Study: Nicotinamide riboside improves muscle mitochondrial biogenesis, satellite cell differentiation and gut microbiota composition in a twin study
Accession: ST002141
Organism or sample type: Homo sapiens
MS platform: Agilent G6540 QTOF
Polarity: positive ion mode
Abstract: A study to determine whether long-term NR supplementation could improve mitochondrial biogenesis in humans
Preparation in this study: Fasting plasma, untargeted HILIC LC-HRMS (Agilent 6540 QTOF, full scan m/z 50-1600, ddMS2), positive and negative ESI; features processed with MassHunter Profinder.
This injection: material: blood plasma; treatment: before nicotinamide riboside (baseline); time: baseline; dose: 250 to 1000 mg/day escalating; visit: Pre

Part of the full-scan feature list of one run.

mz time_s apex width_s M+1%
478.293 129 2.5e4 5 29
500.275 129 7.5e3 8 30
298.115 129 2.9e3 4 25
454.293 132 1.1e4 4 29
476.276 132 4.7e3 5 33
130.061 134 4.5e3 4 -
160.133 135 1.7e5 4 9
218.139 135 1.1e5 4 10
296.150 138 7.9e3 4 20
137.071 143 3.5e4 4 10
260.150 153 2.5e3 4 20
276.182 154 5.1e3 5 19
160.133 154 3.6e3 6 -
64.016 154 2.7e3 9 -
438.379 165 4.7e3 155 -
118.086 165 5.2e3 109 -
103.955 166 3.6e3 103 -
121.051 169 8.8e3 106 -
158.118 169 7.2e3 5 18
627.533 170 2.7e3 6 60
310.311 171 3.8e3 108 -
198.128 171 3.0e3 109 -
84.911 188 4.0e3 4 -
204.123 193 1.8e6 5 9
145.050 193 5.5e3 5 -
85.028 193 4.6e3 4 -
144.102 193 3.2e3 5 16
242.080 197 7.4e3 4 11
962.537 197 2.8e3 7 -
794.615 198 3.4e3 7 14
878.575 198 3.1e3 7 33
710.652 198 3.1e3 7 -
964.534 198 3.0e3 7 -
1046.498 198 2.5e3 7 46
626.692 198 2.9e3 7 -
1048.496 198 2.8e3 7 36
460.767 198 2.5e3 8 -
79.990 200 4.1e4 9 3
290.847 200 2.0e4 6 4
206.886 200 1.8e4 5 -
542.730 200 6.3e3 8 8
122.924 201 5.2e4 6 2
458.769 201 5.2e3 7 -
208.884 201 4.1e3 5 -
158.117 205 3.9e3 5 15
166.086 205 3.0e3 4 -
1008.073 205 2.6e3 3 -
112.896 206 2.1e4 5 -
114.893 206 9.6e3 5 -
262.758 206 3.9e3 13 -
260.761 206 3.1e3 14 -
336.691 206 3.5e3 6 -
338.342 213 3.8e4 6 25
922.010 213 4.9e3 13 26
158.067 215 3.4e3 9 11
146.118 216 3.1e4 6 11
79.990 217 3.4e3 31 -
382.380 217 6.5e3 10 27
482.405 225 3.8e3 69 36
121.051 226 7.8e3 48 -
286.129 227 6.6e3 6 23
262.165 227 5.1e3 6 16
132.102 228 4.1e3 7 -
438.379 229 4.4e3 65 -
526.431 229 3.1e3 71 -
182.058 231 5.7e3 6 7
144.102 231 1.3e6 6 7
394.353 231 3.8e3 62 -
287.197 232 5.9e3 4 -
202.156 232 4.0e3 6 -
310.311 238 3.1e3 34 -
198.128 238 2.8e3 68 -
130.159 239 3.2e3 49 14
125.107 240 2.6e3 21 -
178.086 241 4.9e3 6 15
59.073 244 1.1e4 5 5
162.124 244 8.6e3 6 9
156.042 244 7.7e3 6 9
176.140 244 6.9e3 5 13
118.086 244 1.6e6 6 5
235.166 244 2.6e4 4 13
58.065 244 6.4e3 5 -
140.068 245 3.0e3 4 -
130.086 253 6.1e4 4 8
84.081 253 3.2e3 4 -
166.087 254 4.2e5 4 10
120.081 254 7.0e4 4 7
131.049 254 2.9e3 3 12
149.060 255 2.5e3 4 -
132.102 259 5.7e5 4 7
86.096 259 9.3e4 4 5
186.113 259 1.1e4 4 16
249.061 261 2.5e3 4 -
205.098 261 2.8e5 4 12
188.071 261 8.2e4 4 12
243.053 261 1.0e4 3 17
159.092 261 6.7e3 4 10
146.060 261 5.1e3 4 11
144.081 261 3.6e3 3 -
409.187 261 3.0e3 2 27
132.081 261 2.9e3 4 -
209.092 262 2.0e4 4 10
192.066 262 3.1e3 4 -
176.129 263 5.7e3 4 10
130.087 266 6.0e3 4 7
144.102 266 1.9e4 4 13
229.155 267 1.9e4 5 11
195.123 267 2.5e3 38 -
144.982 268 5.6e3 48 -
146.980 268 2.8e3 37 -
148.097 270 5.7e3 3 -
248.150 271 1.4e4 5 14
138.055 272 9.0e5 4 7
132.102 272 3.0e5 3 6
86.096 272 6.0e4 3 5
194.118 275 3.6e3 34 -
122.081 279 2.7e3 7 -
64.016 282 3.0e4 10 -
430.912 283 1.6e4 7 9
294.938 283 1.4e4 6 -
566.886 283 8.4e3 9 12
702.861 283 6.6e3 12 18
226.951 283 9.1e4 5 4
90.976 283 7.9e4 6 -
158.964 283 3.3e4 6 3
362.925 283 1.8e4 6 7
498.899 283 1.0e4 9 9
634.873 283 7.7e3 8 11
282.119 283 3.7e3 4 15
770.848 284 6.0e3 12 18
105.042 284 4.4e3 9 -
838.835 285 6.3e3 11 15
1042.796 286 4.6e3 11 -
1178.770 286 3.9e3 10 27
1314.743 286 3.1e3 10 30
974.809 287 4.8e3 10 -
1246.756 287 3.6e3 10 26
1382.731 287 3.0e3 10 26
1450.718 287 2.8e3 10 29
906.822 288 5.9e3 12 15
1110.782 288 4.1e3 11 23
150.058 293 1.3e4 3 -
160.097 294 8.1e3 3 13
182.079 294 2.9e3 3 -
394.352 294 2.6e3 112 -
144.982 296 4.4e3 15 -
203.140 298 6.3e3 4 13
212.999 302 7.4e3 3 -
403.009 303 6.6e3 3 -
178.086 303 3.7e3 4 -
761.047 303 3.4e3 2 -
593.019 303 2.8e3 3 14
783.029 303 2.6e3 3 29
438.379 305 2.6e3 137 -
118.086 307 1.9e5 3 5
72.081 307 4.8e4 2 5
148.097 307 3.0e3 3 -
162.113 308 3.5e6 3 7
116.071 308 4.0e5 3 5
70.065 308 4.1e4 3 5
184.094 308 1.6e4 3 10
160.034 308 1.1e4 2 5
138.052 308 4.7e3 3 -
323.217 308 3.7e3 3 -
195.123 311 3.1e3 79 -
130.086 313 3.0e3 3 -
229.155 315 1.0e4 7 11
205.068 315 1.1e4 4 8
226.045 319 4.3e3 3 -
182.081 320 1.1e5 3 9
204.062 320 3.9e4 2 13
165.055 320 1.1e4 3 13
136.075 320 7.9e3 3 8
220.036 320 7.8e3 2 -
430.161 321 3.0e3 16 28
198.098 324 9.0e3 14 9
360.324 324 8.8e3 16 24
144.102 325 2.9e3 4 -
383.117 326 1.1e5 13 13
122.081 329 7.8e4 22 -
385.122 330 3.8e3 14 -
123.085 331 4.5e3 20 -
203.053 332 3.4e5 12 7
219.027 332 2.3e4 14 8
141.066 332 6.1e3 3 -
126.022 335 9.0e3 3 -
398.033 335 4.5e3 2 -
104.071 336 8.9e3 5 -
194.118 336 5.5e3 40 -
523.048 336 4.9e3 2 -
278.125 336 4.3e3 2 -
420.015 336 2.7e3 3 -
169.986 337 3.7e3 5 -
212.104 337 3.0e3 2 -
224.128 340 8.6e3 4 16
226.951 340 4.1e3 2 -
122.081 343 1.3e5 5 5
104.071 343 7.9e3 5 6
231.145 343 2.8e3 2 -
132.077 347 7.8e5 3 5
263.147 347 8.8e4 2 8
154.059 347 1.2e4 3 -
285.129 347 7.9e3 2 -
212.104 350 2.9e3 3 -
122.081 351 7.8e4 4 5
90.055 351 5.6e4 3 4
104.071 351 4.7e3 4 -
217.130 352 1.3e4 3 13
189.124 352 8.5e3 2 -
129.066 354 1.1e5 2 6
83.060 354 3.0e3 3 -
118.061 355 1.6e4 2 -
120.065 359 8.2e4 3 -
74.060 359 1.2e4 2 -
102.055 359 7.0e3 3 -
134.081 365 6.1e3 3 -
76.039 367 9.2e3 2 -
166.054 376 3.6e3 3 -
365.107 378 2.9e3 4 20
229.119 378 2.5e3 6 23
147.077 379 7.4e5 4 6
130.050 379 1.8e5 4 5
169.059 379 2.9e4 3 6
84.045 379 8.5e3 4 6
185.032 379 5.7e3 4 10
101.071 379 5.6e3 4 -
191.114 379 3.1e3 3 -
315.128 379 3.1e3 2 -
410.050 379 3.1e3 4 28
342.063 379 2.8e3 3 26
191.041 380 3.2e3 6 -
106.050 381 4.5e3 3 -
122.081 382 1.9e4 37 -
188.176 382 4.8e3 3 14
190.119 382 3.2e3 2 -
258.110 385 2.7e4 3 12
368.999 385 4.4e3 20 -
133.061 385 2.9e4 3 5
479.070 385 2.9e3 2 26
315.080 386 1.6e4 7 15
293.098 387 1.3e5 5 11
347.017 387 3.0e4 9 15
693.027 387 1.3e4 7 29
147.113 387 8.0e3 4 8
1038.028 387 7.2e3 6 86
1037.026 387 4.2e3 5 -
160.061 387 3.6e3 5 12
346.010 387 1.3e4 8 -
692.019 387 9.5e3 7 -
691.020 387 3.2e3 7 -
715.008 388 3.0e3 12 -
170.093 389 8.3e4 6 8
124.087 389 6.0e3 6 15
714.001 389 2.6e3 9 -
148.061 392 2.3e4 3 -
176.103 393 1.4e5 3 6
159.076 393 3.0e4 3 8
522.112 393 4.9e3 3 20
198.085 393 3.5e3 3 -
521.104 393 2.8e3 3 -
544.092 393 2.7e3 3 -
203.151 395 2.1e4 3 11
196.061 396 3.3e3 3 -
217.082 404 4.8e3 4 13
189.160 417 6.6e3 3 -
156.077 419 2.2e5 4 7
110.071 419 1.1e4 5 7
178.059 419 4.9e3 4 -
161.128 420 4.8e3 2 12
189.135 422 4.2e3 2 14
170.093 424 9.5e4 4 8
175.119 429 1.6e5 3 7
197.102 429 2.6e3 4 -
147.113 437 1.3e5 3 9
130.086 437 1.7e4 3 7
133.097 441 3.0e4 4 7
116.071 441 8.2e3 3 -
115.087 441 4.1e3 2 -
355.011 453 2.6e3 3 -
110.008 456 2.6e3 5 15
151.035 456 5.4e3 6 -
349.018 461 7.2e3 3 13
241.031 475 2.6e3 4 -
293.098 477 1.5e4 4 14
167.013 489 9.1e3 8 -
255.944 489 5.4e3 7 8
214.918 489 4.5e3 5 -
318.877 489 2.6e3 5 -
125.986 489 7.7e3 11 4
420.006 504 2.9e3 3 -
192.139 579 3.4e3 207 -
436.342 637 2.8e3 64 40
391.284 638 7.3e3 136 -
663.454 642 7.0e3 5 43
537.535 642 2.5e3 6 38
195.123 643 5.4e3 45 -
604.384 664 4.3e3 21 -
604.384 746 4.8e3 2 37
